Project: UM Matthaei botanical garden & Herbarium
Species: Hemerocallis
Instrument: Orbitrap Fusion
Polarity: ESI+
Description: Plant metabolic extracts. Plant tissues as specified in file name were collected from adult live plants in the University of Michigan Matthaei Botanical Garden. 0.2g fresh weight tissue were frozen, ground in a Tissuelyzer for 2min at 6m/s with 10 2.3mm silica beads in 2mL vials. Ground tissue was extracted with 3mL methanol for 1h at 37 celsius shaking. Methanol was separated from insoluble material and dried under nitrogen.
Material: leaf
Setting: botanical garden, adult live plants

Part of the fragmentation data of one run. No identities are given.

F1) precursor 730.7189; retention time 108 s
peak_mz:
122.9246, 190.9114, 206.8854, 258.8994, 274.8730, 290.8472, 305.2483, 342.8603, 410.8455, 529.0908
Abundance:
74, 40, 38, 30, 100, 21, 6, 6, 6, 7

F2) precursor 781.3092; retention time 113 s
peak_mz:
99.0444, 99.0552, 145.0608, 146.0447, 163.0711, 261.1078
Abundance:
2, 2, 5, 16, 100, 11

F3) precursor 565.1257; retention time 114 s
peak_mz:
138.0541, 167.0428, 224.9975, 283.0902, 305.0351, 305.0715, 305.1156, 323.0447, 351.0410, 369.0506
Abundance:
15, 15, 14, 57, 25, 20, 54, 18, 100, 17

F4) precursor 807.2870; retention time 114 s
peak_mz:
119.1068, 145.0609, 146.0448, 163.0712, 243.7653, 349.9865, 390.4228, 427.3578, 574.2973, 747.0362
Abundance:
5, 12, 38, 100, 5, 4, 6, 5, 5, 8

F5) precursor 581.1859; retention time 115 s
peak_mz:
81.0342, 136.0617, 152.0565, 216.0884, 305.1200, 321.0852, 337.0575, 339.0971, 395.8443, 448.1141
Abundance:
8, 6, 16, 9, 12, 100, 20, 20, 6, 26

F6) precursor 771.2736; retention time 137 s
peak_mz:
163.0703, 283.0576, 301.0697, 409.1041, 427.1140, 428.0966, 473.1339, 491.1434, 509.1547, 527.1671
Abundance:
17, 35, 100, 17, 59, 11, 25, 39, 81, 55

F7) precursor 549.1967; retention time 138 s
peak_mz:
265.0487, 283.0597, 301.0706, 305.0904, 323.1004, 334.8497, 334.8905, 422.9927, 432.1182, 531.1868
Abundance:
6, 12, 21, 100, 86, 12, 11, 6, 14, 11

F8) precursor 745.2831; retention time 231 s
peak_mz:
269.9688, 289.0850, 309.1114, 321.1118, 339.1220, 454.1511, 501.1720, 646.3176, 663.2280, 745.2802
Abundance:
4, 32, 43, 100, 12, 5, 5, 5, 5, 8

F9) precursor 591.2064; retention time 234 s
peak_mz:
109.8785, 172.1247, 209.9788, 219.0625, 232.0704, 351.1047, 365.1201, 427.1070, 429.1506, 591.1985
Abundance:
4, 4, 4, 6, 15, 14, 12, 4, 27, 100

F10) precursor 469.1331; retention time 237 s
peak_mz:
60.0660, 104.9785, 168.1031, 183.0650, 221.0800, 317.0829, 334.7513, 334.7906, 379.8378, 422.8664
Abundance:
34, 39, 33, 38, 33, 76, 63, 100, 34, 39

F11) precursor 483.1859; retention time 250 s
peak_mz:
167.1268, 221.0805, 221.1009, 263.0905, 333.0784, 334.7516, 334.7881, 334.8290, 334.9190, 483.1830
Abundance:
2, 51, 4, 5, 49, 3, 7, 3, 2, 100

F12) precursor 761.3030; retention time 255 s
peak_mz:
187.0755, 199.0751, 201.0908, 219.1013, 227.1064, 381.1543, 401.1746
Abundance:
5, 3, 100, 19, 14, 3, 3

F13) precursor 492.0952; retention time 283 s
peak_mz:
286.0916, 289.0153, 305.0103, 331.0258, 332.0330, 333.0413, 343.0256, 345.0432, 375.0527, 393.0623
Abundance:
13, 41, 16, 100, 23, 77, 15, 13, 15, 31

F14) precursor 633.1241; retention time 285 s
peak_mz:
221.0802, 380.7791, 453.0932, 453.2088, 471.1073, 474.6997, 487.1017, 497.0867, 515.0958, 633.1209
Abundance:
5, 4, 12, 8, 100, 4, 49, 27, 9, 51

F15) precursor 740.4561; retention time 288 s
peak_mz:
70.0659, 155.0814, 185.1648, 187.0705, 213.1605, 243.1344, 284.1235, 334.7741, 415.2177, 528.2995
Abundance:
10, 10, 8, 6, 17, 8, 36, 7, 100, 19

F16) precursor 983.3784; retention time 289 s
peak_mz:
166.0863, 204.0658, 285.1230, 301.1177, 303.1335, 357.1451, 583.2557, 627.2463, 641.2583, 746.2757
Abundance:
7, 10, 47, 7, 100, 13, 4, 15, 13, 4

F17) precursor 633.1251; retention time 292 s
peak_mz:
163.0716, 221.1173, 303.0851, 334.8068, 334.8410, 373.1633, 471.1064, 487.0997, 497.0847, 633.1192
Abundance:
10, 41, 22, 9, 9, 19, 100, 42, 23, 43

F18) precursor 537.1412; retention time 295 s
peak_mz:
286.0533, 287.0548, 288.0582, 289.0598, 305.0663, 389.0792, 390.0824, 405.2251, 462.1031, 519.2560
Abundance:
9, 48, 28, 45, 9, 28, 100, 17, 30, 7

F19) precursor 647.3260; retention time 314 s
peak_mz:
381.2597, 399.2710, 453.9956, 471.1039, 603.3309, 647.3243
Abundance:
5, 100, 2, 3, 14, 59

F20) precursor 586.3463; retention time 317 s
peak_mz:
86.0968, 148.0599, 213.1590, 227.1388, 227.1740, 247.1283, 312.2275, 340.2233, 360.2137, 439.2941
Abundance:
92, 8, 10, 100, 6, 18, 16, 78, 5, 7

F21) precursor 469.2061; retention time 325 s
peak_mz:
221.1147, 221.1512, 245.0623, 271.0419, 334.8788, 383.2038, 407.2030, 425.1557, 425.2140, 469.2032
Abundance:
2, 9, 2, 3, 2, 12, 2, 2, 41, 100

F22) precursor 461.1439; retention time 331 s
peak_mz:
104.9336, 130.0498, 213.0897, 299.0916, 375.1396, 388.7850, 399.1429, 417.1512, 443.1070, 461.1410
Abundance:
2, 2, 5, 5, 13, 2, 4, 85, 2, 100

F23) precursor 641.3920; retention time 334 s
peak_mz:
107.0559, 130.9579, 237.1109, 249.1111, 263.1295, 443.3155, 461.3253, 479.3370, 561.7916, 641.3859
Abundance:
2, 3, 3, 6, 3, 7, 100, 26, 3, 10

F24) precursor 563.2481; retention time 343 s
peak_mz:
177.0879, 207.0977, 223.1291, 253.1395, 315.1915, 334.8702, 477.2450, 507.2887, 519.2565, 563.2430
Abundance:
14, 11, 12, 8, 8, 9, 15, 3, 59, 100

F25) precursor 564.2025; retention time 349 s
peak_mz:
129.0664, 155.0810, 286.0528, 304.0642, 331.0743, 334.8657, 334.9097, 361.0856, 415.0964, 461.1005
Abundance:
4, 4, 30, 6, 9, 4, 10, 4, 4, 100

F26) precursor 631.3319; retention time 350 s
peak_mz:
271.0410, 303.0472, 334.8910, 365.2653, 383.2762, 587.3395, 613.3159, 631.3287
Abundance:
3, 2, 3, 8, 100, 15, 3, 63

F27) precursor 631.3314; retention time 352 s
peak_mz:
143.8121, 187.0914, 224.8125, 334.8826, 334.9229, 334.9394, 383.2759, 394.2302, 587.3361, 631.3285
Abundance:
6, 5, 6, 16, 8, 7, 100, 6, 18, 63

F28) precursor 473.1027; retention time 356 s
peak_mz:
84.0448, 138.0002, 140.0161, 209.0559, 241.0272, 287.0367, 337.0930, 352.0621, 370.0738, 398.0673
Abundance:
13, 8, 15, 19, 75, 24, 11, 31, 100, 9

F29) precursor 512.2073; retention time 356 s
peak_mz:
82.9215, 136.0614, 227.0830, 334.8413, 334.8794, 334.9445, 395.9811, 423.0011, 476.2284, 512.2053
Abundance:
1, 10, 2, 2, 2, 1, 1, 1, 13, 100

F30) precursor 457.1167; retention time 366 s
peak_mz:
81.0704, 174.9685, 186.9687, 200.9479, 216.9795, 218.9577, 230.9586, 242.9584, 260.9688, 278.9798
Abundance:
7, 100, 7, 39, 15, 16, 8, 18, 83, 17

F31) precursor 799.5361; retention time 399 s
peak_mz:
82.9103, 130.1201, 184.0730, 248.7828, 334.9659, 335.0023, 519.2930, 521.3084, 760.8817, 799.5302
Abundance:
7, 7, 14, 7, 7, 19, 24, 27, 8, 100

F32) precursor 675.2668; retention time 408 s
peak_mz:
109.0457, 323.7592, 334.9489, 334.9869, 449.0680, 601.2419, 643.2390, 644.2433, 657.2591, 675.2653
Abundance:
2, 2, 4, 6, 2, 3, 8, 12, 11, 100

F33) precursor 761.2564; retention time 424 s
peak_mz:
137.0595, 161.0594, 184.0495, 184.0729, 291.1013, 321.1114, 323.1277, 345.1090, 553.1835, 571.1935
Abundance:
100, 21, 21, 17, 41, 27, 41, 51, 26, 25

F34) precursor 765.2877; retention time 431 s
peak_mz:
137.0597, 161.0596, 184.0490, 195.0029, 199.0752, 291.0701, 291.1010, 323.1272, 345.1096, 555.1976
Abundance:
68, 49, 24, 37, 10, 7, 88, 100, 62, 57

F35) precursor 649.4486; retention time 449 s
peak_mz:
131.1065, 177.0881, 193.1194, 207.0986, 223.1299, 253.1403, 269.1717, 283.1511, 299.1824, 369.2231
Abundance:
6, 95, 37, 55, 100, 64, 9, 5, 9, 5

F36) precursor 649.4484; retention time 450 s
peak_mz:
131.1066, 177.0881, 193.1194, 207.0986, 223.1299, 253.1403, 269.1716, 283.1505, 299.1822, 369.2241
Abundance:
5, 100, 38, 56, 99, 61, 8, 4, 9, 5

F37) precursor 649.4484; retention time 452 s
peak_mz:
131.1069, 177.0881, 193.1194, 207.0986, 223.1298, 253.1403, 269.1718, 283.1508, 299.1823, 369.2241
Abundance:
6, 99, 41, 58, 100, 60, 8, 4, 8, 6

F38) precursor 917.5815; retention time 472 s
peak_mz:
503.2429, 551.2670, 552.2668, 565.2441, 579.2623, 607.2542, 621.2421, 639.2753, 885.5522, 917.5739
Abundance:
18, 66, 29, 30, 61, 37, 24, 100, 29, 55

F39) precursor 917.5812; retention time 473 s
peak_mz:
503.2431, 551.2672, 552.2660, 565.2443, 579.2622, 607.2547, 621.2466, 639.2773, 885.5518, 917.5740
Abundance:
17, 62, 28, 31, 59, 33, 21, 100, 30, 51

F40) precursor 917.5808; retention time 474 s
peak_mz:
503.2431, 551.2666, 552.2788, 565.2444, 579.2620, 607.2545, 621.2462, 639.2776, 885.5506, 917.5748
Abundance:
17, 68, 29, 28, 57, 38, 21, 100, 29, 52

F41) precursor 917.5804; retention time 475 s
peak_mz:
503.2433, 551.2667, 552.2780, 565.2440, 579.2617, 607.2547, 621.2450, 639.2786, 885.5505, 917.5739
Abundance:
18, 60, 30, 27, 57, 33, 17, 100, 30, 50

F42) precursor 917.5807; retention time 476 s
peak_mz:
503.2436, 551.2664, 552.2783, 565.2432, 579.2621, 607.2548, 621.2510, 639.2803, 885.5505, 917.5735
Abundance:
15, 72, 32, 29, 58, 35, 18, 100, 31, 52

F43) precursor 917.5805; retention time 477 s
peak_mz:
503.2439, 551.2663, 552.2782, 565.2436, 579.2617, 607.2545, 621.2583, 639.2800, 885.5507, 917.5737
Abundance:
17, 71, 33, 29, 58, 38, 17, 100, 27, 48

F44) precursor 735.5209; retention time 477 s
peak_mz:
59.0499, 131.1066, 177.0880, 184.0731, 193.1193, 207.0986, 223.1297, 239.1609, 253.1403, 269.1715
Abundance:
4, 7, 76, 17, 71, 22, 100, 6, 27, 17

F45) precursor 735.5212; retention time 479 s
peak_mz:
59.0499, 131.1065, 177.0881, 184.0730, 193.1194, 207.0986, 223.1298, 239.1608, 253.1402, 269.1714
Abundance:
5, 6, 78, 12, 72, 22, 100, 6, 24, 15

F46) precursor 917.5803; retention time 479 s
peak_mz:
503.2439, 551.2660, 552.2778, 565.2441, 579.2621, 607.2544, 621.2603, 639.2795, 885.5511, 917.5743
Abundance:
18, 68, 32, 30, 57, 37, 19, 100, 30, 55

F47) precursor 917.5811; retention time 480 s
peak_mz:
503.2431, 551.2661, 552.2782, 565.2444, 579.2619, 607.2547, 621.2575, 639.2797, 885.5505, 917.5732
Abundance:
18, 67, 32, 27, 56, 35, 18, 100, 28, 51

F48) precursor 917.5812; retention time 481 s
peak_mz:
503.2445, 551.2664, 552.2783, 565.2433, 579.2616, 607.2551, 621.2527, 639.2800, 885.5503, 917.5728
Abundance:
16, 70, 34, 28, 58, 32, 19, 100, 32, 50

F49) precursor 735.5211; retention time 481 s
peak_mz:
131.1066, 177.0881, 184.0732, 185.0764, 193.1194, 207.0986, 223.1298, 239.1609, 253.1401, 269.1716
Abundance:
6, 82, 38, 6, 76, 23, 100, 7, 17, 12

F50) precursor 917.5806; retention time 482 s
peak_mz:
503.2436, 551.2658, 552.2783, 565.2429, 579.2614, 607.2547, 621.2646, 639.2797, 885.5507, 917.5735
Abundance:
21, 80, 33, 35, 63, 38, 20, 100, 33, 51

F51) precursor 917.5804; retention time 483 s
peak_mz:
503.2433, 551.2664, 552.2769, 565.2441, 579.2620, 607.2543, 621.2603, 639.2800, 885.5496, 917.5742
Abundance:
17, 65, 32, 28, 53, 34, 17, 100, 30, 51

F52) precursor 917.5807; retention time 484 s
peak_mz:
503.2433, 551.2663, 552.2781, 565.2438, 579.2616, 607.2546, 621.2473, 639.2794, 885.5494, 917.5745
Abundance:
17, 68, 32, 29, 57, 36, 19, 100, 28, 50

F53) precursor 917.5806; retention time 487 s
peak_mz:
503.2444, 551.2662, 552.2769, 565.2440, 579.2617, 607.2549, 621.2527, 639.2794, 885.5495, 917.5728
Abundance:
17, 67, 33, 29, 61, 34, 18, 100, 28, 51

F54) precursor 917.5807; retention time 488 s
peak_mz:
503.2433, 551.2659, 552.2780, 565.2443, 579.2615, 607.2550, 621.2525, 639.2796, 885.5500, 917.5740
Abundance:
19, 73, 34, 29, 60, 37, 15, 100, 30, 54

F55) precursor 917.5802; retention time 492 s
peak_mz:
503.2437, 551.2659, 552.2767, 565.2431, 579.2615, 607.2542, 621.2579, 639.2799, 885.5494, 917.5753
Abundance:
21, 76, 36, 31, 65, 42, 18, 100, 31, 54

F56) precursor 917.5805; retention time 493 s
peak_mz:
503.2431, 551.2657, 552.2770, 565.2441, 579.2612, 607.2537, 621.2554, 639.2801, 885.5501, 917.5753
Abundance:
18, 74, 33, 34, 61, 35, 16, 100, 30, 55

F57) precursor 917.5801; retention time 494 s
peak_mz:
503.2434, 551.2656, 552.2756, 565.2434, 579.2612, 607.2549, 621.2618, 639.2803, 885.5497, 917.5732
Abundance:
20, 74, 35, 28, 58, 37, 16, 100, 31, 51

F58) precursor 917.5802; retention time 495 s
peak_mz:
503.2433, 551.2661, 552.2773, 565.2441, 579.2614, 607.2548, 621.2656, 639.2805, 885.5496, 917.5727
Abundance:
18, 74, 32, 29, 61, 40, 18, 100, 27, 49

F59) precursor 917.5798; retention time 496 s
peak_mz:
503.2435, 551.2657, 552.2760, 565.2443, 579.2616, 607.2545, 621.2660, 639.2806, 885.5505, 917.5736
Abundance:
19, 72, 35, 30, 58, 37, 17, 100, 32, 51

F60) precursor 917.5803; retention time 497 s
peak_mz:
503.2431, 551.2657, 552.2770, 565.2443, 579.2610, 607.2541, 621.2612, 639.2804, 885.5505, 917.5732
Abundance:
20, 73, 33, 28, 62, 38, 17, 100, 33, 50
